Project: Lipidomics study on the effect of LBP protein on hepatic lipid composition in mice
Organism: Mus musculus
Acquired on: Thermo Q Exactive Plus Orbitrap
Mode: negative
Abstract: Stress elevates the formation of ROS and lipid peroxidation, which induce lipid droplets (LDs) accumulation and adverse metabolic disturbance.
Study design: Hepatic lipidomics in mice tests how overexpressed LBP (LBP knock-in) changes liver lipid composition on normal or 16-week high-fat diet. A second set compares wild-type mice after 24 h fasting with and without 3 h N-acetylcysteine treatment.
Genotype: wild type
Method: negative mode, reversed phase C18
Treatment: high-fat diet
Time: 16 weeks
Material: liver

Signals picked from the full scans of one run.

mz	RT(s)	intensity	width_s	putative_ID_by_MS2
836.538	662	1.1e6	7
318.735	662	5.6e5	19
904.525	664	4.8e5	7
856.603	665	8.9e5	8	PC 38:3, C46H86NO8P [M+HCOO]-
700.525	666	4.8e5	7
750.540	668	6.6e6	7	C43H77NO7P-
818.527	668	1.5e6	7
780.550	668	1.3e6	7
886.514	668	6.7e5	7
776.555	668	6.0e5	7	C45H80NO7P [M-H]-
942.561	673	5.6e5	7
806.587	674	4.9e6	7
874.574	674	1.1e6	7
829.640	676	2.0e6	7	C46H90N2O8P-
1468.881	676	1.2e6	7
897.627	676	5.1e5	5
803.624	679	6.2e6	7	SM 38:1;O2, C43H87N2O6P [M+HCOO]-
1185.728	679	1.3e6	9
871.611	679	1.2e6	7	C45H89N2NaO10P-
752.556	679	5.4e5	7
256.953	679	4.5e5	66
939.597	679	3.9e5	7
832.603	680	2.8e7	8
900.590	680	4.5e6	8
968.577	680	1.5e6	8
822.575	680	6.0e5	8
1036.565	680	5.7e5	8
794.566	681	3.0e6	7	PE 40:4, C45H82NO8P [M-H]-
726.540	681	3.9e5	8	C41H78NO7P [M-H]-
882.618	683	1.2e6	7	PC 40:4, C48H88NO8P [M+HCOO]-
862.552	683	4.9e5	7
855.655	684	2.1e6	7	SM 42:3;O2, C47H91N2O6P [M+HCOO]-
768.550	684	4.2e5	7
923.643	685	5.1e5	7
858.619	687	1.6e6	8	PC 38:2, C46H88NO8P [M+HCOO]-
926.606	687	4.3e5	7
829.640	688	1.5e6	8	C46H90N2O8P-
897.627	688	4.3e5	7
776.556	692	4.0e5	7	C45H80NO7P [M-H]-
610.538	695	1.5e6	7	C37H72NO5-
692.445	695	1.2e6	7
600.510	695	6.9e5	7
770.566	699	6.0e5	8	PE 38:2, C43H82NO8P [M-H]-
744.551	701	5.4e6	7
812.538	701	1.4e6	7
880.525	701	7.0e5	7
794.567	702	9.8e5	7	C45H82NO8P [M-H]-
800.622	705	1.1e6	7	C45H86NO10-
882.529	705	5.0e5	8
718.460	705	4.2e5	6
790.593	705	3.9e5	7
1482.897	708	1.7e6	7
843.656	710	1.2e6	8	SM 41:2;O2, C46H91N2O6P [M+HCOO]-
817.640	714	2.4e6	7	C45H90N2O8P-
885.628	714	6.0e5	8
778.572	716	1.3e6	7	C45H81NO7P-
843.656	723	4.1e5	8	SM 41:2;O2, C46H91N2O6P [M+HCOO]-
452.920	724	5.8e5	60
394.888	731	6.8e5	242
706.460	732	4.3e5	7
276.797	732	4.2e5	26
778.572	735	6.1e5	7
520.907	735	4.5e5	57
446.903	736	3.9e5	61
846.663	739	3.9e5	7	C46H91NO9 [M+HCOO]-
860.633	741	4.5e5	10
1061.632	742	7.9e5	7
857.670	744	1.8e7	7	C48H94N2O8P-
925.658	744	4.0e6	7	C49H95N2NaO10P-
993.645	744	1.7e6	7
847.641	744	5.5e5	5
990.705	745	3.9e5	7
831.655	748	2.7e7	7
899.642	748	5.4e6	7
967.630	748	2.2e6	8
961.613	748	3.9e5	7
1035.617	749	8.8e5	8
821.627	749	8.0e5	7
293.174	749	4.8e5	14	C17H25O4-
889.614	749	4.4e5	8
772.582	761	5.4e5	8	PE 38:1, C43H84NO8P [M-H]-
746.492	763	1.4e6	6
664.585	763	8.8e5	6	C41H78NO5-
654.556	763	5.8e5	6
720.476	766	3.1e6	7
638.570	766	2.1e6	7
628.541	766	1.2e6	7
655.560	766	5.9e5	8
854.668	767	1.3e6	7	C49H92NO10-
844.639	767	4.7e5	7
936.575	767	4.0e5	7
772.507	770	2.3e6	6
690.601	770	1.2e6	6	C43H80NO5-
680.572	770	6.4e5	7
828.653	771	3.8e6	7
818.624	771	1.4e6	7
910.559	771	1.4e6	7
896.640	771	9.3e5	7
378.916	773	5.4e5	172
746.492	774	2.0e6	6
664.585	774	1.1e6	6	C41H78NO5-
654.556	774	6.8e5	7
845.671	781	7.3e6	7	C46H93N2O6P [M+HCOO]-
913.658	781	1.8e6	7
981.645	781	9.1e5	7
1049.632	781	4.2e5	7
276.797	792	5.3e5	26
792.533	792	4.6e5	7
760.507	794	1.1e6	7
678.601	794	5.9e5	7	C42H80NO5-
766.517	796	6.3e5	7
734.492	800	1.8e6	7
652.585	800	8.4e5	7
642.556	800	4.9e5	7
842.668	803	8.3e5	7
760.507	807	5.0e5	7
859.686	813	1.0e7	8	SM 42:1;O2, C47H95N2O6P [M+HCOO]-
927.674	813	2.6e6	8
995.661	813	1.2e6	8
1063.648	813	5.6e5	8
446.903	824	4.0e5	171
452.920	825	7.6e5	172
774.522	826	9.3e6	7
692.616	826	6.8e6	7
682.587	826	3.6e6	7
709.606	826	1.3e6	7
684.589	826	1.2e6	11
316.946	826	9.7e5	173
588.895	828	3.9e5	107
384.933	829	7.7e5	173
748.507	830	1.2e7	7
666.600	830	9.4e6	7	C41H80NO5-
656.572	830	4.9e6	7
683.590	830	2.0e6	11
734.588	830	3.9e5	5
856.683	833	1.3e6	7	C49H94NO10-
520.907	833	5.6e5	171
846.655	833	5.2e5	7
938.591	834	4.6e5	7
774.523	837	9.4e5	7
248.959	843	8.3e5	241
762.523	851	4.5e5	6
750.523	852	7.0e5	6
316.737	856	1.4e6	26
318.735	856	6.1e5	18
794.549	858	5.3e5	6
762.523	861	3.8e6	7
680.616	861	2.6e6	7	C42H82NO5-
670.588	861	1.4e6	7
697.606	861	4.9e5	7
776.538	888	5.4e6	7
694.632	888	4.5e6	7	C43H84NO5-
684.603	888	2.4e6	7
711.622	888	8.9e5	7
794.618	895	4.2e5	7
778.554	906	4.1e5	6
1421.941	920	4.1e5	7
1447.956	924	5.2e6	7
1469.938	924	1.4e6	7
352.705	924	8.4e5	5
354.702	924	7.2e5	5
444.640	924	6.3e5	5
262.767	924	5.1e5	5
260.770	924	4.4e5	7
1537.925	924	4.0e5	7
1473.971	929	5.8e5	7
1449.972	944	3.1e6	7
1471.953	944	1.1e6	7
444.640	944	4.2e5	10
352.705	944	4.1e5	8
354.702	944	4.1e5	8
1475.985	947	4.3e5	10
1451.987	962	8.6e5	7
316.737	1003	8.7e5	11
276.797	1004	3.3e6	8
262.878	1005	6.9e5	14
293.174	1008	5.5e5	31	C17H25O4-
349.872	1026	6.7e5	30
211.881	1027	8.0e5	280
444.640	1077	2.6e6	46
446.637	1077	1.5e6	29
352.705	1077	8.5e5	79
354.702	1077	8.1e5	58
262.767	1077	3.8e5	197
380.711	1106	1.2e6	30
265.146	1116	2.4e6	196
471.615	1116	7.0e5	15
379.680	1116	6.0e5	22
381.677	1116	4.3e5	15
239.948	1126	4.5e5	156
492.106	1139	5.7e5	116
494.103	1139	5.5e5	117
249.976	1165	1.6e6	229
235.924	1178	9.0e5	256
248.971	1185	6.5e5	320
444.640	1212	2.1e6	37
380.711	1212	1.6e6	25
446.637	1212	1.2e6	16
231.930	1216	1.1e6	168
299.917	1220	4.5e5	41
588.688	1225	5.7e5	14
367.904	1226	9.5e5	30
510.878	1227	6.5e5	25
435.891	1227	6.5e5	37
442.891	1227	6.4e5	23
374.904	1227	4.7e5	25
503.878	1229	5.8e5	34
306.917	1229	5.6e5	27
439.886	1229	3.9e5	29
578.866	1233	6.6e5	25
646.853	1233	5.5e5	22
520.907	1237	4.5e6	21
588.894	1237	4.3e6	21
656.882	1237	2.5e6	19
792.856	1237	1.3e6	16
714.840	1237	4.1e5	22
452.920	1238	4.7e6	22
384.933	1238	3.7e6	23
724.869	1238	2.0e6	18
860.843	1238	8.3e5	16
582.877	1238	7.8e5	33
604.869	1238	7.7e5	22
468.894	1238	6.3e5	25
740.843	1238	5.7e5	19
928.831	1238	5.4e5	15
808.830	1238	4.4e5	18
316.946	1240	4.1e6	25
248.959	1240	3.0e6	26
786.839	1240	3.8e5	19
536.881	1241	7.2e5	23
650.864	1241	6.1e5	29
672.856	1241	6.1e5	21
718.852	1241	5.0e5	22
734.825	1241	4.3e5	26
362.939	1242	5.8e5	40
666.837	1244	5.0e5	26
514.890	1245	7.9e5	37
394.888	1248	2.4e6	26
462.875	1248	7.7e5	34
530.862	1248	6.6e5	30
598.850	1248	6.2e5	29
326.901	1249	8.5e5	34
336.857	1270	1.2e6	5
262.805	1270	7.4e5	5
472.831	1270	6.2e5	5
262.767	1270	5.9e5	5
352.705	1270	5.9e5	7
362.734	1270	5.6e5	7
252.776	1270	5.3e5	7
354.702	1270	5.2e5	7
326.828	1270	5.1e5	8
260.770	1270	4.9e5	7
272.834	1270	4.5e5	8
264.765	1270	4.0e5	7
270.799	1270	4.0e5	5
258.914	1270	3.8e5	44
